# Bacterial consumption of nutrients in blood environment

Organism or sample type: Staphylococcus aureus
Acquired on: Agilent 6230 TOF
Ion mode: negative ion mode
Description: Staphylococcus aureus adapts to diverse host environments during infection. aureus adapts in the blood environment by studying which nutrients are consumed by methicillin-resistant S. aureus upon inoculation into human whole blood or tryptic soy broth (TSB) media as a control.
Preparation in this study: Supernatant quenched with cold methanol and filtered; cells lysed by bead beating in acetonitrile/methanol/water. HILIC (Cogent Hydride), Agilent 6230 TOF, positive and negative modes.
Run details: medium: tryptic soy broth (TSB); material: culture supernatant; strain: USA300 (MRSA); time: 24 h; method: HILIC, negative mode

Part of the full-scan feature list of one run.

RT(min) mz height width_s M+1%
4.16 497.298 1.3e4 80 -
4.16 604.193 1.2e4 7 -
4.16 175.981 1.2e4 122 -
4.16 197.998 1.1e4 16 -
4.16 487.224 9.9e3 15 -
4.16 601.528 6.8e3 50 -
4.16 504.244 6.1e3 12 -
4.16 111.884 6.0e3 12 -
4.16 440.168 5.8e3 8 -
4.18 471.274 3.4e4 47 29
4.18 329.148 3.0e4 18 -
4.18 586.290 2.8e4 29 -
4.18 402.217 1.6e4 27 -
4.18 360.175 1.5e4 23 -
4.18 406.193 1.5e4 60 -
4.18 266.118 1.4e4 17 -
4.18 346.146 9.5e3 12 -
4.18 182.035 9.5e3 25 -
4.18 472.194 9.0e3 11 -
4.18 296.097 8.4e3 11 -
4.18 556.288 7.3e3 6 -
4.18 783.394 6.5e3 10 -
4.18 440.178 6.4e3 13 -
4.18 211.030 6.2e3 17 -
4.18 104.953 6.2e3 9 -
4.18 484.198 5.7e3 22 -
4.20 173.011 2.7e4 20 -
4.20 416.150 2.0e4 36 -
4.20 347.140 9.1e3 21 -
4.20 736.453 7.9e3 37 -
4.20 638.310 6.7e3 10 -
4.20 181.017 5.8e3 7 -
4.21 388.202 3.2e4 42 -
4.21 863.435 1.5e4 31 -
4.21 177.064 6.8e3 32 -
4.23 571.496 3.8e4 70 -
4.23 444.176 3.8e4 23 -
4.23 166.017 2.4e4 12 -
4.23 275.097 1.9e4 10 -
4.23 315.148 1.9e4 47 -
4.23 421.193 1.7e4 7 -
4.23 263.100 1.5e4 11 -
4.23 428.179 1.5e4 54 -
4.23 538.221 1.2e4 38 -
4.23 450.249 1.2e4 38 -
4.23 594.287 1.2e4 23 50
4.23 409.180 1.2e4 22 -
4.23 175.007 1.1e4 23 -
4.23 411.165 1.1e4 7 -
4.23 547.225 1.1e4 30 -
4.23 468.213 1.1e4 11 -
4.23 746.407 9.7e3 28 -
4.23 656.296 9.7e3 32 -
4.23 496.285 9.4e3 12 -
4.23 654.311 9.1e3 16 -
4.23 290.122 8.0e3 9 -
4.23 559.233 7.2e3 17 -
4.23 332.129 6.4e3 12 -
4.23 516.231 5.8e3 4 -
4.25 507.243 2.2e4 61 -
4.25 509.246 2.2e4 46 -
4.25 220.070 1.1e4 45 -
4.25 405.116 9.4e3 14 -
4.25 344.063 8.9e3 6 -
4.25 1021.651 8.3e3 38 -
4.25 460.180 7.4e3 17 -
4.25 378.918 6.8e3 157 -
4.25 544.241 5.7e3 6 -
4.25 1037.987 5.3e3 11 -
4.26 353.144 4.4e4 33 -
4.26 200.044 4.1e4 23 -
4.26 140.985 2.3e4 106 -
4.26 357.109 1.6e4 18 -
4.26 573.495 1.6e4 66 37
4.26 624.303 1.5e4 36 -
4.26 146.964 1.4e4 25 -
4.26 511.289 1.3e4 41 -
4.26 180.973 1.3e4 56 -
4.26 311.165 1.1e4 122 -
4.26 413.196 1.1e4 10 -
4.26 397.165 9.9e3 27 -
4.26 864.441 9.0e3 31 -
4.26 519.213 8.9e3 22 -
4.26 557.267 8.6e3 27 -
4.26 460.174 8.5e3 13 -
4.26 235.038 7.1e3 13 -
4.26 252.037 6.6e3 7 -
4.26 583.226 6.5e3 8 -
4.26 1088.383 6.0e3 8 -
4.26 282.090 5.6e3 10 -
4.28 410.184 4.1e4 37 -
4.28 251.029 3.8e4 21 -
4.28 208.934 3.8e4 26 -
4.28 396.171 3.0e4 59 -
4.28 263.997 2.7e4 35 -
4.28 466.140 2.4e4 10 -
4.28 469.214 2.1e4 36 -
4.28 379.168 2.1e4 26 -
4.28 164.070 1.9e4 32 -
4.28 139.014 1.9e4 16 -
4.28 365.172 1.9e4 19 -
4.28 555.238 1.8e4 35 -
4.28 430.164 1.8e4 22 -
4.28 442.196 1.8e4 14 -
4.28 180.063 1.8e4 25 -
4.28 402.160 1.7e4 23 -
4.28 387.123 1.7e4 22 -
4.28 541.251 1.7e4 46 -
4.28 422.190 1.7e4 12 -
4.28 486.248 1.7e4 16 -
4.28 407.177 1.6e4 15 -
4.28 92.927 1.6e4 58 -
4.28 381.178 1.5e4 10 -
4.28 711.331 1.5e4 27 48
4.28 239.059 1.5e4 43 -
4.28 398.161 1.4e4 62 -
4.28 119.946 1.4e4 16 -
4.28 343.129 1.4e4 17 -
4.28 300.038 1.3e4 27 -
4.28 405.196 1.3e4 10 -
4.28 354.137 1.3e4 24 -
4.28 202.043 1.3e4 15 -
4.28 94.924 1.3e4 42 -
4.28 530.226 1.3e4 5 -
4.28 351.182 1.2e4 29 -
4.28 459.224 1.1e4 20 -
4.28 468.138 1.1e4 11 -
4.28 534.290 1.1e4 28 -
4.28 321.111 1.1e4 13 -
4.28 473.230 1.1e4 17 -
4.28 602.291 9.8e3 26 -
4.28 251.103 9.7e3 12 -
4.28 423.193 9.1e3 13 -
4.28 521.207 8.9e3 10 -
4.28 292.128 8.7e3 19 -
4.28 510.243 8.6e3 33 -
4.28 446.200 8.6e3 5 -
4.28 588.310 8.5e3 16 -
4.28 271.080 8.5e3 14 -
4.28 362.132 8.4e3 6 -
4.28 431.184 8.2e3 10 -
4.28 600.530 7.6e3 60 -
4.28 606.298 7.6e3 30 -
4.28 375.091 7.5e3 9 -
4.28 737.441 7.2e3 25 -
4.28 260.062 7.0e3 8 -
4.28 566.275 6.7e3 15 -
4.28 611.291 6.2e3 35 -
4.28 832.461 5.4e3 19 -
4.30 192.939 1.7e4 53 -
4.30 735.449 1.2e4 60 -
4.30 386.149 1.2e4 10 -
4.30 65.999 8.0e3 58 -
4.30 605.261 7.0e3 9 -
4.30 484.208 5.9e3 6 -
4.30 386.218 5.8e3 5 -
4.31 320.130 1.3e4 18 -
4.31 419.201 1.3e4 5 -
4.31 257.938 9.9e3 90 -
4.31 542.296 9.2e3 14 -
4.31 505.202 9.1e3 14 -
4.31 508.242 7.8e3 30 -
4.31 492.233 6.9e3 35 -
4.31 286.947 6.3e3 11 -
4.31 659.365 5.6e3 13 -
4.31 433.183 5.4e3 9 -
4.31 298.103 5.4e3 7 -
4.33 408.184 4.3e4 52 -
4.33 475.263 4.3e4 36 -
4.33 178.026 3.3e4 10 -
4.33 538.358 3.3e4 37 39
4.33 370.086 3.1e4 15 -
4.33 116.927 3.0e4 71 -
4.33 467.217 2.8e4 54 -
4.33 382.183 2.5e4 40 -
4.33 243.132 2.4e4 37 -
4.33 370.146 2.4e4 16 -
4.33 142.049 2.2e4 11 -
4.33 511.235 2.2e4 47 -
4.33 301.137 2.1e4 11 -
4.33 513.240 1.9e4 34 -
4.33 300.163 1.6e4 9 -
4.33 427.198 1.5e4 6 -
4.33 649.512 1.4e4 47 46
4.33 345.165 1.2e4 5 -
4.33 299.081 1.1e4 32 -
4.33 294.110 1.1e4 24 -
4.33 166.061 1.0e4 34 -
4.33 383.147 9.5e3 7 -
4.33 578.302 9.0e3 18 -
4.33 128.034 8.2e3 92 -
4.33 438.206 8.2e3 12 -
4.33 548.281 7.7e3 45 -
4.33 558.288 7.3e3 10 -
4.33 498.282 7.1e3 10 -
4.33 715.289 7.0e3 7 -
4.33 452.245 6.9e3 12 -
4.33 572.303 6.7e3 8 -
4.33 268.098 6.7e3 16 -
4.33 611.296 6.4e3 9 -
4.33 117.018 5.8e3 18 -
4.33 636.313 5.7e3 7 -
4.35 437.231 3.3e4 48 -
4.35 436.233 2.3e4 34 -
4.35 206.056 2.3e4 27 -
4.35 256.045 1.6e4 10 -
4.35 170.943 1.1e4 63 -
4.35 495.224 1.1e4 33 -
4.35 146.028 1.1e4 12 -
4.35 180.024 1.0e4 9 -
4.35 576.318 9.4e3 22 -
4.35 611.193 9.3e3 36 -
4.35 387.181 8.7e3 5 -
4.35 371.128 8.7e3 9 -
4.35 625.306 7.9e3 13 -
4.35 564.307 7.2e3 24 -
4.35 313.095 6.3e3 5 -
4.35 232.056 6.1e3 15 -
4.35 601.344 5.3e3 17 -
4.36 208.970 4.5e4 44 -
4.36 330.167 3.2e4 21 -
4.36 531.243 3.1e4 16 35
4.36 319.120 2.7e4 9 -
4.36 451.221 2.0e4 22 -
4.36 328.178 1.8e4 15 -
4.36 604.193 1.4e4 4 -
4.36 372.084 1.3e4 14 -
4.36 248.050 1.1e4 37 -
4.36 458.185 1.0e4 45 -
4.36 491.246 1.0e4 28 -
4.36 503.255 8.3e3 30 -
4.36 652.329 8.2e3 15 -
4.36 533.227 7.4e3 10 -
4.36 452.192 6.8e3 9 -
4.36 626.287 5.9e3 27 -
4.36 590.292 5.8e3 8 -
4.38 574.328 3.2e4 40 -
4.38 230.011 3.2e4 36 -
4.38 477.252 2.3e4 43 -
4.38 261.078 2.2e4 5 -
4.38 317.129 2.2e4 17 -
4.38 390.161 2.0e4 4 -
4.38 351.094 1.8e4 15 -
4.38 291.093 1.7e4 8 -
4.38 303.147 1.6e4 9 -
4.38 476.264 1.5e4 35 -
4.38 266.111 1.4e4 8 -
4.38 242.034 1.3e4 24 -
4.38 359.101 1.2e4 22 -
4.38 202.047 1.2e4 6 -
4.38 466.252 1.2e4 12 -
4.38 386.154 1.2e4 5 -
4.38 318.120 1.1e4 18 -
4.38 539.141 1.0e4 14 -
4.38 409.239 9.6e3 6 -
4.38 226.070 9.2e3 30 -
4.38 103.002 8.8e3 64 -
4.38 592.273 8.3e3 9 -
4.38 306.019 8.1e3 14 -
4.38 264.997 8.0e3 27 -
4.38 589.315 7.9e3 22 -
4.38 968.008 7.1e3 50 -
4.38 591.278 6.3e3 16 -
4.38 667.396 5.6e3 14 -
4.40 327.114 3.1e4 14 -
4.40 481.241 2.1e4 42 -
4.40 421.205 2.1e4 12 -
4.40 395.169 1.7e4 15 -
4.40 251.108 1.1e4 18 -
4.40 575.324 1.0e4 19 -
4.40 210.074 1.0e4 19 -
4.40 269.139 8.6e3 18 -
4.40 438.211 8.2e3 11 -
4.40 383.155 7.8e3 20 -
4.40 1021.632 7.7e3 15 -
4.40 677.545 6.1e3 8 -
4.41 255.025 1.7e4 5 -
4.41 219.044 1.7e4 14 -
4.41 458.263 1.4e4 17 -
4.41 369.151 9.1e3 7 -
4.41 535.202 7.7e3 8 -
4.41 621.250 6.6e3 10 -
4.43 454.202 3.5e4 47 -
4.43 403.136 2.3e4 12 -
4.43 427.191 1.3e4 4 -
4.43 576.312 8.0e3 5 -
4.43 733.377 6.6e3 29 -
4.45 478.213 2.1e4 11 -
4.45 406.119 1.5e4 29 -
4.45 536.200 1.1e4 7 -
4.45 575.331 9.0e3 6 -
4.45 625.298 7.6e3 18 -
4.45 474.204 6.4e3 11 -
4.45 111.879 5.8e3 11 -
4.46 287.130 2.5e4 18 -
4.46 642.282 1.5e4 14 42
4.46 446.212 1.1e4 8 -
4.46 747.235 9.0e3 8 -
4.46 511.060 8.3e3 10 -
4.46 231.014 8.0e3 33 -
4.46 305.104 7.8e3 8 -
4.46 594.242 7.0e3 8 -
4.46 889.409 6.7e3 9 -
4.46 536.277 6.6e3 7 -
4.48 453.102 3.1e4 14 24
4.48 459.092 2.6e4 13 -
4.48 596.284 1.9e4 57 -
4.48 449.060 1.9e4 14 -
4.48 593.227 1.9e4 17 -
4.48 717.214 1.7e4 15 34
4.48 456.244 1.6e4 24 -
4.48 473.061 1.5e4 15 -
4.48 451.061 1.4e4 15 -
4.48 537.110 1.4e4 12 -
4.48 585.258 1.2e4 27 -
4.48 491.239 1.1e4 7 -
4.48 527.075 1.0e4 12 -
4.48 461.089 1.0e4 11 -
4.48 411.115 8.7e3 9 -
4.48 845.400 8.7e3 12 -
4.48 316.044 8.5e3 26 -
4.48 506.247 8.2e3 15 -
4.48 176.091 8.1e3 23 -
4.48 519.238 8.1e3 6 -
4.48 521.089 8.0e3 11 -
4.48 310.104 7.8e3 15 -
4.48 739.195 6.9e3 10 -
4.48 439.092 6.7e3 8 -
4.48 288.119 5.4e3 7 -
4.50 275.100 9.5e3 5 -
4.50 355.121 8.2e3 11 -
4.50 686.335 7.0e3 7 -
4.51 273.141 2.6e4 11 -
4.51 458.240 1.5e4 7 -
4.51 384.150 1.1e4 10 -
4.51 423.201 1.1e4 9 -
4.51 520.256 8.7e3 20 -
4.51 656.311 7.6e3 11 -
4.51 696.347 7.5e3 5 -
4.51 599.277 7.0e3 15 -
4.51 569.243 6.3e3 20 -
4.51 597.156 6.2e3 9 -
4.53 417.204 1.7e4 11 -
4.53 342.164 1.5e4 9 -
4.53 765.366 8.0e3 13 -
4.53 397.167 7.8e3 10 -
4.53 682.269 7.8e3 8 -
4.53 600.278 7.3e3 39 -
4.53 684.320 6.6e3 9 -
4.55 781.400 2.4e4 14 44
4.55 316.149 1.7e4 26 -
4.55 319.140 1.4e4 6 -
4.55 256.072 1.3e4 6 -
4.55 341.106 1.1e4 8 -
4.55 592.286 7.9e3 19 -
4.55 424.159 7.9e3 10 -
4.55 471.201 7.8e3 7 -
4.55 543.247 7.4e3 30 -
4.55 602.277 6.6e3 13 -
4.56 910.251 3.7e4 12 41
4.56 455.103 2.9e4 31 -
4.56 932.233 2.5e4 12 42
4.56 337.161 2.0e4 12 -
4.56 348.167 1.7e4 7 -
4.56 290.132 1.1e4 15 -
4.56 541.150 7.9e3 14 -
4.56 575.318 7.7e3 8 -
4.56 766.374 6.9e3 7 -
4.56 432.188 6.4e3 7 -
4.56 568.308 5.6e3 8 -
4.58 426.176 2.3e4 42 -
4.58 443.631 1.9e4 12 -
4.58 798.405 9.7e3 21 -
4.58 532.242 8.2e3 9 -
4.58 272.068 7.8e3 14 -
4.58 454.623 7.4e3 4 -
4.58 300.042 6.8e3 13 -
4.58 564.298 6.8e3 6 -
4.58 1008.233 5.6e3 6 -
4.60 691.237 3.6e4 12 35
4.60 758.249 2.9e4 6 34
4.60 459.240 1.3e4 9 -
4.60 381.100 1.2e4 15 -
4.60 354.130 1.1e4 9 -
4.60 954.216 1.1e4 14 -
4.60 348.091 8.7e3 10 -
4.60 236.089 7.0e3 7 -
4.60 557.272 6.9e3 12 -
4.60 1030.212 6.3e3 7 -
4.60 660.289 6.1e3 7 -
4.61 713.217 1.5e4 12 35
4.61 388.173 1.4e4 6 -
4.61 529.253 1.3e4 12 -
4.61 753.238 1.2e4 16 -
4.61 307.094 1.0e4 9 -
4.61 439.185 8.8e3 8 -
4.61 669.385 7.9e3 7 -
4.61 514.267 7.9e3 9 -
4.61 306.119 7.4e3 9 -
4.61 767.379 6.9e3 7 -
